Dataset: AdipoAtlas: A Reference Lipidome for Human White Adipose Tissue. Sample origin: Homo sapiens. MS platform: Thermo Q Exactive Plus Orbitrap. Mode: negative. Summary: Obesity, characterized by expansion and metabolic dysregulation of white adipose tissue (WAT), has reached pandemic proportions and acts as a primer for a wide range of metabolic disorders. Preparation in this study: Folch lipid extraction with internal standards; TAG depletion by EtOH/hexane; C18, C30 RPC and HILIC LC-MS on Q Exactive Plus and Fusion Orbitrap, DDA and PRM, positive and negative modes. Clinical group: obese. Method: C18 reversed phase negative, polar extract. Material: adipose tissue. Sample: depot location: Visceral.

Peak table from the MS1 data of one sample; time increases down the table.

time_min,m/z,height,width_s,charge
18.01,775.549,9.6e4,13,1
18.01,582.510,7.8e4,2,-
18.03,206.972,2.1e5,8,-
18.03,784.511,9.1e4,9,1
18.04,716.523,1.1e6,11,1
18.04,880.607,1.5e5,25,-
18.04,941.553,6.5e4,27,-
18.05,922.579,2.8e5,13,-
18.05,139.007,1.5e5,6,-
18.05,737.532,1.2e5,11,1
18.05,990.566,8.2e4,9,1
18.05,840.612,5.0e4,13,-
18.07,226.966,5.9e4,9,-
18.09,736.528,2.6e5,11,-
18.09,788.544,5.6e4,19,1
18.10,115.920,9.6e4,9,-
18.10,795.573,4.5e4,11,-
18.10,132.868,1.0e6,3,-
18.11,857.610,7.7e4,15,-
18.11,160.976,5.4e4,16,-
18.12,853.643,5.5e4,27,-
18.13,834.526,2.0e5,12,-
18.13,210.059,9.8e4,17,-
18.14,108.935,1.2e5,13,-
18.14,794.570,8.6e4,15,-
18.16,629.555,4.6e4,9,1
18.16,835.530,9.5e4,12,-
18.18,139.007,2.0e5,9,-
18.18,798.565,8.7e4,13,-
18.18,800.581,5.2e4,15,-
18.18,902.513,4.5e4,12,1
18.19,132.868,1.1e6,5,-
18.19,108.935,1.2e5,4,-
18.19,628.552,9.0e4,12,-
18.21,226.966,8.8e4,7,-
18.22,178.978,2.0e5,27,1
18.22,799.569,5.0e4,12,-
18.22,596.526,1.6e5,9,1
18.22,900.585,1.5e5,17,-
18.22,787.569,5.0e4,18,-
18.23,792.576,1.7e5,16,1
18.23,961.552,4.4e4,13,-
18.26,888.550,5.6e4,18,1
18.26,1028.536,4.4e4,19,1
18.27,966.566,2.7e5,17,1
18.27,820.563,1.0e5,19,1
18.27,1035.557,5.1e4,17,-
18.28,898.579,9.1e5,18,1
18.28,134.865,6.9e5,17,-
18.28,100.905,1.2e5,15,-
18.28,752.550,1.2e5,11,1
18.28,771.573,7.6e4,14,-
18.28,960.549,7.4e4,14,-
18.28,834.603,4.0e4,16,-
18.29,750.544,9.4e5,12,-
18.29,713.532,5.1e4,12,-
18.30,226.966,1.3e5,6,-
18.31,751.547,4.9e5,12,-
18.31,770.570,1.6e5,15,-
18.31,818.532,1.3e5,11,-
18.31,712.528,1.2e5,12,-
18.31,778.616,9.8e4,15,-
18.35,1034.553,8.4e4,21,-
18.35,160.976,7.1e4,9,-
18.36,819.535,5.7e4,12,-
18.37,742.539,1.1e6,12,1
18.37,134.865,9.6e5,8,-
18.37,777.613,1.7e5,16,-
18.37,810.526,1.6e5,11,1
18.37,629.480,1.3e5,12,-
18.37,878.514,5.4e4,11,1
18.38,842.531,6.8e4,11,-
18.39,622.541,4.5e4,10,-
18.40,774.544,4.6e5,10,1
18.40,630.484,5.2e4,10,1
18.41,840.612,5.0e4,12,-
18.41,628.484,4.0e4,11,-
18.42,568.531,3.0e5,10,1
18.42,654.500,9.6e4,12,-
18.43,656.499,1.5e5,12,-
18.44,108.935,1.7e5,57,-
18.47,226.966,2.9e5,12,-
18.48,520.910,4.4e4,16,-
18.48,655.496,3.8e5,12,-
18.48,160.976,8.7e4,10,-
18.48,239.060,8.6e4,10,-
18.48,620.562,8.6e4,13,1
18.49,594.547,1.1e6,10,1
18.49,158.978,6.3e5,37,-
18.49,139.007,2.6e5,27,-
18.49,584.518,9.0e4,10,-
18.49,816.577,8.9e4,10,1
18.49,880.607,6.6e4,13,1
18.49,313.078,4.9e4,8,-
18.49,333.898,4.4e4,19,-
18.54,789.611,1.7e5,13,1
18.54,596.553,9.3e4,10,-
18.54,752.561,6.6e4,7,1
18.54,856.607,9.0e5,13,1
18.54,762.565,7.9e5,15,1
18.54,856.569,2.2e5,13,1
18.54,924.594,1.6e5,12,1
18.54,819.595,1.2e5,15,1
18.54,924.557,8.6e4,10,1
18.54,992.582,5.6e4,11,1
18.54,898.541,4.9e4,11,-
18.54,886.579,4.3e4,13,1
18.55,830.553,1.1e5,12,1
18.61,838.596,3.4e5,15,1
18.61,818.591,2.7e5,16,-
18.61,1261.814,1.1e5,9,1
18.61,906.584,5.4e4,15,1
18.64,792.554,5.3e4,12,-
18.64,653.491,4.1e4,10,-
18.64,637.505,4.0e4,11,-
18.65,768.516,2.9e5,11,1
18.65,768.554,2.5e5,11,1
18.65,682.515,1.1e5,14,1
18.65,836.503,8.5e4,11,1
18.65,728.550,7.0e4,11,1
18.67,674.513,9.0e4,10,-
18.68,139.007,2.5e5,31,-
18.69,100.933,1.9e5,23,-
18.70,681.511,2.3e5,15,-
18.70,707.527,1.2e5,12,1
18.70,880.502,5.4e4,11,-
18.70,808.503,4.5e4,11,1
18.70,815.628,4.0e4,15,1
18.71,134.865,1.0e6,19,-
18.71,818.532,7.2e5,11,1
18.71,158.975,4.4e5,25,-
18.71,776.560,3.2e5,13,1
18.71,886.519,2.2e5,12,1
18.71,954.506,9.4e4,13,-
18.71,680.515,7.2e4,14,-
18.71,159.975,6.1e4,18,-
18.71,116.921,4.4e4,39,-
18.71,730.539,4.1e4,10,1
18.72,115.921,3.2e5,45,-
18.74,955.509,5.2e4,12,-
18.74,948.489,4.7e4,8,-
18.75,1124.731,4.0e4,9,-
18.79,844.547,4.6e4,12,-
18.80,790.597,5.6e5,21,1
18.80,1235.799,1.4e5,11,1
18.80,858.584,1.0e5,19,1
18.86,662.573,1.1e5,13,1
18.86,104.954,4.7e4,22,-
18.86,678.529,4.0e4,11,1
18.87,160.976,9.4e4,23,-
18.87,601.516,8.5e4,10,1
18.87,322.904,4.0e4,20,-
18.88,134.865,9.1e5,9,-
18.88,238.932,8.3e4,19,-
18.90,882.584,9.2e4,17,1
18.91,316.948,5.2e5,22,1
18.91,764.581,3.8e5,19,1
18.91,600.513,2.2e5,11,-
18.91,102.957,1.2e5,23,-
18.91,841.616,1.0e5,20,1
18.91,602.510,6.5e4,11,1
18.91,1014.710,5.4e4,12,-
18.91,926.572,5.2e4,13,-
18.92,452.923,1.3e5,19,-
18.93,134.865,9.1e5,9,-
18.93,254.917,6.5e4,22,-
18.93,832.569,7.2e4,16,1
18.93,844.606,4.8e4,16,1
18.94,814.597,5.7e5,17,1
18.94,794.532,3.7e5,10,1
18.94,384.935,2.1e5,19,-
18.94,840.612,1.8e5,20,-
18.94,882.623,1.5e5,13,1
18.94,862.519,1.4e5,10,1
18.94,446.906,1.2e5,19,-
18.94,627.532,1.1e5,13,-
18.94,930.506,6.7e4,10,1
18.94,962.678,4.9e4,10,1
18.95,226.966,2.8e5,34,1
18.95,794.570,2.0e5,11,-
18.95,362.941,1.2e5,20,-
18.95,514.893,7.6e4,18,-
18.95,520.910,6.6e4,18,-
18.96,306.919,7.6e4,19,-
18.99,378.918,2.2e5,23,1
19.01,636.557,1.1e6,10,1
19.01,688.588,2.7e5,13,1
19.01,626.528,1.4e5,10,-
19.01,160.976,1.0e5,19,-
19.01,795.574,1.0e5,11,-
19.01,620.562,5.4e4,10,1
19.01,653.547,4.9e4,10,-
19.01,1059.622,4.8e4,9,-
19.01,628.524,4.5e4,9,1
19.02,158.978,6.5e5,24,-
19.03,146.961,1.5e5,71,-
19.03,640.552,4.4e4,10,1
19.04,800.581,6.2e4,12,1
19.05,134.865,8.1e5,5,-
19.05,991.634,1.1e5,12,1
